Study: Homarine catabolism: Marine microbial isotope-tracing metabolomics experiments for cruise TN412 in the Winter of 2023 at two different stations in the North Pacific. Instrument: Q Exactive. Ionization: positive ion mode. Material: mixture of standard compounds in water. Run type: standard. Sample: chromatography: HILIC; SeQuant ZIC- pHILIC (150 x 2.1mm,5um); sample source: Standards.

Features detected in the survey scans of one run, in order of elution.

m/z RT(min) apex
178.109 8.39 1.2e5
153.077 8.39 1.2e5
126.103 8.39 1.1e5
129.066 8.39 1.1e5
127.087 8.39 1.1e5
175.098 8.39 1.0e5
87.092 8.39 1.0e5
113.082 8.39 1.0e5
111.092 8.39 9.9e4
183.088 8.39 9.6e4
206.104 8.39 9.6e4
142.097 8.39 9.3e4
161.082 8.39 9.3e4
103.051 8.39 9.3e4
202.108 8.39 9.1e4
197.103 8.39 8.7e4
184.108 8.39 8.3e4
183.124 8.39 8.1e4
209.103 8.39 8.0e4
196.108 8.39 8.0e4
168.113 8.39 7.7e4
143.082 8.39 7.5e4
150.103 8.39 7.4e4
148.087 8.39 7.4e4
219.099 8.39 7.2e4
195.123 8.39 7.2e4
69.045 8.39 7.0e4
71.061 8.39 6.6e4
85.040 8.39 5.9e4
187.098 8.39 5.3e4
155.081 8.39 5.2e4
234.135 8.39 4.7e4
138.077 8.39 4.7e4
141.113 8.39 4.4e4
186.124 8.39 4.0e4
158.081 8.39 3.8e4
89.035 8.39 2.7e4
105.070 8.40 2.3e5
102.128 8.40 8.0e4
392.287 8.40 2.9e4
226.053 8.42 3.3e4
128.954 8.43 1.7e5
212.033 8.43 5.2e4
143.154 8.45 2.5e4
62.982 8.47 7.4e4
274.057 8.50 7.7e4
399.109 8.50 4.8e4
256.059 8.50 2.9e4
176.139 8.50 2.6e4
186.944 8.51 4.3e4
148.039 8.51 3.4e4
383.400 8.51 2.9e4
64.016 8.53 4.3e4
112.175 8.53 4.2e4
354.099 8.53 2.8e4
244.118 8.54 4.1e4
228.123 8.54 2.9e4
227.212 8.54 2.7e4
91.042 8.54 2.6e4
189.087 8.56 7.8e4
130.050 8.56 5.1e4
172.097 8.56 3.0e4
390.174 8.56 2.6e4
105.074 8.57 1.8e5
82.014 8.57 1.2e5
294.952 8.57 7.9e4
160.097 8.57 3.4e4
277.088 8.57 2.8e4
154.086 8.57 2.8e4
282.030 8.57 2.5e4
72.045 8.59 3.0e4
137.082 8.61 2.2e5
141.051 8.61 2.2e5
151.098 8.61 1.7e5
154.097 8.61 1.6e5
117.066 8.61 1.6e5
102.128 8.61 1.5e5
179.093 8.61 1.4e5
136.087 8.61 1.3e5
114.066 8.61 1.3e5
116.082 8.61 1.2e5
194.104 8.61 1.2e5
141.077 8.61 1.0e5
130.097 8.61 9.2e4
164.093 8.61 9.2e4
115.087 8.61 8.6e4
126.103 8.61 8.0e4
181.108 8.61 8.0e4
163.098 8.61 7.9e4
142.097 8.61 4.5e4
102.034 8.61 4.3e4
117.102 8.61 4.0e4
111.039 8.61 3.8e4
222.112 8.61 3.3e4
99.092 8.61 3.0e4
187.098 8.61 2.8e4
127.073 8.62 9.7e4
119.083 8.62 2.7e4
251.223 8.62 2.6e4
64.016 8.64 4.7e4
166.975 8.64 3.8e4
257.267 8.64 3.7e4
84.012 8.65 2.5e4
158.154 8.67 2.7e4
114.128 8.68 3.8e4
259.148 8.68 3.4e4
115.123 8.70 5.8e4
355.136 8.71 1.2e5
85.051 8.71 2.8e4
218.103 8.71 2.8e4
239.149 8.71 2.6e4
137.082 8.73 1.8e5
179.093 8.73 1.1e5
181.108 8.73 5.8e4
208.119 8.73 5.5e4
139.098 8.73 5.1e4
341.103 8.73 4.3e4
329.280 8.73 3.7e4
220.119 8.73 2.8e4
127.039 8.74 3.3e4
283.150 8.74 3.2e4
164.136 8.74 3.1e4
282.049 8.76 2.2e5
139.058 8.76 1.4e5
267.155 8.76 8.3e4
581.427 8.76 3.2e4
138.077 8.76 3.2e4
153.139 8.76 3.0e4
384.359 8.76 2.9e4
200.122 8.77 4.5e4
110.060 8.77 4.1e4
267.071 8.77 3.3e4
347.081 8.77 3.0e4
198.124 8.77 2.7e4
159.030 8.77 2.6e4
477.163 8.79 2.0e5
168.066 8.79 1.8e5
288.057 8.79 1.0e5
348.115 8.79 5.6e4
82.066 8.79 3.8e4
245.115 8.79 3.3e4
60.064 8.80 1.0e5
465.184 8.80 8.9e4
84.045 8.80 6.9e4
69.045 8.80 5.1e4
192.088 8.80 3.1e4
126.055 8.82 1.4e5
94.040 8.82 1.4e5
135.067 8.82 4.6e4
134.071 8.82 4.1e4
178.109 8.82 4.1e4
307.089 8.82 4.1e4
340.348 8.82 3.2e4
245.090 8.84 1.1e5
494.074 8.84 1.1e5
490.186 8.84 6.1e4
97.040 8.84 5.5e4
109.029 8.84 4.2e4
539.131 8.84 4.0e4
215.103 8.84 3.7e4
117.102 8.84 2.8e4
136.050 8.84 2.5e4
455.182 8.85 2.3e5
127.073 8.85 1.0e5
302.146 8.85 7.1e4
106.066 8.85 3.7e4
112.025 8.85 2.9e4
206.091 8.87 3.8e4
297.049 8.87 3.7e4
103.051 8.87 2.8e4
105.070 8.88 1.4e5
158.081 8.88 3.0e4
126.066 8.90 1.7e5
123.067 8.90 1.4e5
152.082 8.90 6.6e4
405.105 8.90 5.3e4
84.064 8.90 5.2e4
75.100 8.90 4.6e4
111.805 8.90 4.5e4
112.421 8.90 4.1e4
466.172 8.90 3.6e4
131.118 8.90 2.8e4
135.102 8.90 2.6e4
99.067 8.91 8.2e4
383.123 8.91 7.7e4
114.066 8.91 6.9e4
167.093 8.91 6.8e4
116.082 8.91 4.9e4
456.185 8.91 4.2e4
141.036 8.91 3.9e4
126.103 8.91 3.6e4
209.103 8.91 3.5e4
127.073 8.93 1.1e5
383.110 8.93 6.9e4
154.086 8.93 4.1e4
166.050 8.93 2.9e4
102.055 8.93 2.8e4
417.124 8.94 2.1e5
351.125 8.94 1.6e5
105.074 8.94 1.6e5
